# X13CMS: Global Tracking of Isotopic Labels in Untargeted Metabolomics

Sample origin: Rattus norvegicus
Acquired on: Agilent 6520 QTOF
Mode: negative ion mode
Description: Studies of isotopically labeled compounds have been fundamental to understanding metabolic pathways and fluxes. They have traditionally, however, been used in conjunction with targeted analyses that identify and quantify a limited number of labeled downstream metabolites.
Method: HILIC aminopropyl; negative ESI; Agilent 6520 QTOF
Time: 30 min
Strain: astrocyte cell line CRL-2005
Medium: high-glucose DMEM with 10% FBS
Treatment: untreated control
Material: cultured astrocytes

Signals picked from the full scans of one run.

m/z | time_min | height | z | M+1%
447.129 | 1.47 | 4.0e4 | 1 | 23
697.285 | 1.48 | 1.7e6 | 1 | 40
695.304 | 1.48 | 3.2e5 | 1 | 38
731.271 | 1.48 | 9.5e4 | 1 | 44
681.289 | 1.48 | 2.0e4 | 1 | 54
698.400 | 1.50 | 2.2e5 | 1 | 37
714.405 | 1.50 | 2.1e5 | 1 | 47
750.381 | 1.50 | 4.8e4 | 1 | 45
734.385 | 1.50 | 4.1e4 | 1 | 47
761.406 | 1.50 | 2.6e4 | - | -
777.401 | 1.50 | 2.6e4 | - | -
730.400 | 1.51 | 2.4e5 | 1 | 49
746.395 | 1.51 | 2.0e5 | 1 | 46
540.265 | 1.51 | 8.9e4 | 1 | 34
758.430 | 1.51 | 6.1e4 | 1 | 49
524.271 | 1.51 | 5.3e4 | 1 | 33
790.420 | 1.51 | 5.1e4 | 1 | 52
774.425 | 1.51 | 4.6e4 | 1 | 51
762.394 | 1.51 | 3.8e4 | 1 | 44
744.404 | 1.51 | 2.4e4 | 1 | 56
793.396 | 1.51 | 2.3e4 | 1 | 63
728.386 | 1.51 | 2.1e4 | 1 | 48
778.394 | 1.51 | 2.1e4 | 1 | 41
712.390 | 1.51 | 1.9e4 | 1 | 48
760.416 | 1.51 | 1.9e4 | - | -
776.411 | 1.51 | 1.5e4 | - | -
766.376 | 1.53 | 3.7e4 | 1 | 48
782.372 | 1.53 | 2.6e4 | 1 | 50
809.389 | 1.53 | 1.6e4 | 1 | 58
157.122 | 1.54 | 2.2e5 | 1 | 11
242.174 | 1.54 | 1.6e5 | 1 | 14
336.324 | 1.54 | 1.2e5 | 1 | 24
384.308 | 1.54 | 3.1e4 | - | -
226.179 | 1.54 | 1.6e4 | - | -
205.158 | 1.57 | 7.4e5 | 1 | 15
993.588 | 1.57 | 3.7e4 | 1 | 60
445.346 | 1.57 | 1.7e4 | - | -
389.066 | 1.57 | 1.7e4 | - | -
1003.703 | 1.57 | 1.6e4 | - | -
265.178 | 1.57 | 1.5e4 | - | -
343.167 | 1.59 | 2.4e5 | 1 | 25
329.044 | 1.59 | 6.1e4 | 1 | 20
311.292 | 1.59 | 3.8e4 | 1 | 24
536.498 | 1.59 | 2.1e4 | - | -
671.136 | 1.59 | 1.9e4 | - | -
563.461 | 1.59 | 1.8e4 | - | -
887.622 | 1.59 | 1.7e4 | - | -
945.663 | 1.59 | 1.6e4 | - | -
313.076 | 1.59 | 1.5e4 | - | -
283.262 | 1.60 | 7.4e6 | 1 | 21
417.318 | 1.60 | 3.6e6 | 1 | 28
715.602 | 1.60 | 1.2e6 | 1 | 50
403.301 | 1.60 | 2.5e5 | 1 | 29
393.274 | 1.60 | 2.4e5 | 1 | 23
61.989 | 1.60 | 4.5e4 | - | -
613.534 | 1.60 | 4.3e4 | 1 | 43
281.246 | 1.60 | 3.9e4 | 1 | 23
641.564 | 1.60 | 2.9e4 | 1 | 44
377.302 | 1.60 | 2.8e4 | - | -
392.183 | 1.60 | 2.7e4 | - | -
219.173 | 1.60 | 2.6e4 | - | -
415.302 | 1.60 | 2.3e4 | - | -
45.995 | 1.60 | 2.0e4 | - | -
829.578 | 1.60 | 1.6e4 | - | -
59.014 | 1.62 | 9.9e5 | 1 | 2
687.570 | 1.62 | 2.5e5 | 1 | 46
339.229 | 1.62 | 1.1e5 | 1 | 26
44.999 | 1.62 | 6.6e4 | - | -
269.245 | 1.62 | 2.5e4 | - | -
34.970 | 1.62 | 1.5e4 | - | -
255.231 | 1.64 | 1.6e6 | 1 | 18
389.287 | 1.64 | 9.0e5 | 1 | 23
371.276 | 1.64 | 6.2e4 | 1 | 25
297.241 | 1.64 | 6.0e4 | - | -
375.272 | 1.64 | 5.5e4 | 1 | 26
659.539 | 1.64 | 3.8e4 | 1 | 46
365.242 | 1.64 | 2.7e4 | - | -
359.162 | 1.64 | 2.7e4 | - | -
352.318 | 1.64 | 2.5e4 | - | -
253.215 | 1.64 | 1.9e4 | - | -
507.151 | 1.64 | 1.6e4 | - | -
368.312 | 1.64 | 1.6e4 | - | -
692.312 | 1.64 | 1.5e4 | - | -
197.095 | 1.65 | 1.2e5 | 1 | 16
401.322 | 1.65 | 9.6e4 | 1 | 27
247.042 | 1.65 | 6.8e4 | - | -
239.058 | 1.65 | 6.1e4 | - | -
227.198 | 1.65 | 2.5e4 | - | -
437.297 | 1.65 | 1.7e4 | - | -
413.193 | 1.67 | 7.4e5 | 1 | 26
771.498 | 1.67 | 2.5e5 | 1 | 49
743.467 | 1.67 | 7.4e4 | 1 | 47
461.339 | 1.67 | 2.8e4 | - | -
367.240 | 1.67 | 1.6e4 | - | -
473.213 | 1.68 | 5.7e5 | 1 | 27
279.121 | 1.68 | 5.4e5 | 1 | 16
827.393 | 1.68 | 4.2e5 | 1 | 53
145.049 | 1.68 | 1.1e5 | 1 | 7
149.093 | 1.68 | 6.9e4 | - | -
373.291 | 1.68 | 6.5e4 | - | -
433.312 | 1.68 | 5.1e4 | 1 | 30
1049.484 | 1.68 | 4.4e4 | 1 | 64
299.256 | 1.68 | 4.3e4 | - | -
85.029 | 1.68 | 3.8e4 | - | -
115.039 | 1.68 | 3.8e4 | - | -
459.198 | 1.68 | 3.1e4 | 1 | 33
133.065 | 1.68 | 2.9e4 | 1 | 13
449.169 | 1.68 | 2.9e4 | 1 | 28
219.100 | 1.68 | 2.6e4 | - | -
457.185 | 1.68 | 2.0e4 | 1 | 32
97.028 | 1.68 | 1.7e4 | - | -
162.054 | 1.70 | 1.0e5 | - | -
60.994 | 1.70 | 5.1e4 | - | -
799.366 | 1.70 | 2.9e4 | 1 | 52
128.070 | 1.70 | 2.9e4 | - | -
435.352 | 1.70 | 2.7e4 | - | -
117.034 | 1.70 | 2.3e4 | - | -
288.065 | 1.70 | 1.9e4 | - | -
237.091 | 1.70 | 1.8e4 | - | -
843.388 | 1.70 | 1.7e4 | 1 | 59
385.175 | 1.72 | 3.1e5 | 1 | 21
445.193 | 1.72 | 1.4e5 | 1 | 23
355.164 | 1.72 | 8.1e4 | 1 | 21
421.153 | 1.72 | 3.7e4 | - | -
265.107 | 1.72 | 2.8e4 | 1 | 17
815.369 | 1.72 | 1.5e4 | 1 | 46
429.188 | 1.73 | 2.4e5 | 1 | 27
149.059 | 1.73 | 1.4e5 | 1 | 10
489.208 | 1.73 | 4.8e4 | 1 | 32
285.099 | 1.73 | 1.5e4 | - | -
289.099 | 1.75 | 6.4e4 | 1 | 19
233.044 | 1.76 | 4.3e5 | - | -
173.023 | 1.76 | 2.5e5 | 1 | 10
165.039 | 1.76 | 1.0e5 | 1 | 16
235.062 | 1.76 | 2.5e4 | - | -
219.029 | 1.76 | 2.0e4 | - | -
153.018 | 1.76 | 1.7e4 | - | -
123.051 | 1.76 | 1.7e4 | - | -
261.067 | 1.76 | 1.6e4 | - | -
135.044 | 1.78 | 2.1e4 | - | -
142.032 | 1.78 | 1.9e4 | - | -
145.122 | 1.79 | 3.2e4 | - | -
868.566 | 1.79 | 2.1e4 | 1 | 54
870.578 | 1.79 | 2.1e4 | 1 | 52
126.994 | 1.79 | 1.9e4 | - | -
842.552 | 1.81 | 1.7e4 | 1 | 57
146.023 | 1.82 | 6.3e5 | 1 | 9
251.127 | 1.82 | 7.9e4 | 1 | 17
846.578 | 1.82 | 4.4e4 | 1 | 50
214.179 | 1.82 | 3.3e4 | - | -
209.118 | 1.82 | 3.1e4 | - | -
844.576 | 1.82 | 2.2e4 | 1 | 51
818.556 | 1.84 | 5.0e4 | 1 | 48
792.531 | 1.86 | 8.7e4 | 1 | 46
820.561 | 1.86 | 6.4e4 | 1 | 49
144.044 | 1.86 | 3.2e4 | - | -
97.039 | 1.86 | 2.3e4 | - | -
790.535 | 1.87 | 2.8e4 | 1 | 49
191.126 | 1.87 | 2.0e4 | - | -
85.029 | 1.87 | 1.6e4 | - | -
178.086 | 1.89 | 1.3e5 | - | -
417.152 | 1.89 | 4.2e4 | - | -
149.000 | 1.89 | 2.8e4 | - | -
232.116 | 1.89 | 1.5e4 | - | -
75.045 | 1.89 | 1.5e4 | - | -
556.319 | 1.90 | 3.8e5 | 1 | 28
297.132 | 1.90 | 3.3e5 | 1 | 16
582.338 | 1.90 | 2.3e5 | 1 | 29
584.349 | 1.90 | 1.8e5 | 1 | 30
604.320 | 1.90 | 1.1e5 | 1 | 34
580.334 | 1.90 | 6.4e4 | 1 | 32
628.322 | 1.90 | 4.8e4 | 1 | 36
606.333 | 1.90 | 3.7e4 | - | -
630.335 | 1.90 | 3.5e4 | - | -
357.151 | 1.90 | 3.2e4 | - | -
766.528 | 1.90 | 2.8e4 | 1 | 46
409.232 | 1.90 | 2.7e4 | - | -
748.517 | 1.90 | 2.6e4 | 1 | 48
226.178 | 1.90 | 2.2e4 | - | -
764.520 | 1.90 | 2.2e4 | - | -
746.496 | 1.90 | 2.2e4 | 1 | 56
233.152 | 1.90 | 2.1e4 | - | -
341.277 | 1.90 | 2.1e4 | - | -
542.316 | 1.90 | 1.8e4 | 1 | 37
435.249 | 1.90 | 1.8e4 | - | -
722.503 | 1.90 | 1.8e4 | 1 | 50
590.309 | 1.92 | 1.7e4 | 1 | 35
742.529 | 1.92 | 1.7e4 | 1 | 49
451.323 | 1.92 | 1.5e4 | 1 | 29
506.286 | 1.93 | 3.3e4 | 1 | 32
528.273 | 1.95 | 6.5e4 | 1 | 29
73.030 | 1.95 | 2.1e4 | - | -
91.022 | 1.97 | 4.7e4 | - | -
281.245 | 1.97 | 2.3e4 | 1 | 22
165.053 | 2.01 | 3.1e4 | 1 | 13
225.159 | 2.01 | 2.0e4 | - | -
413.194 | 2.01 | 1.7e4 | - | -
172.956 | 2.06 | 7.9e4 | - | -
526.287 | 2.07 | 3.2e4 | - | -
524.272 | 2.11 | 3.2e4 | 1 | 34
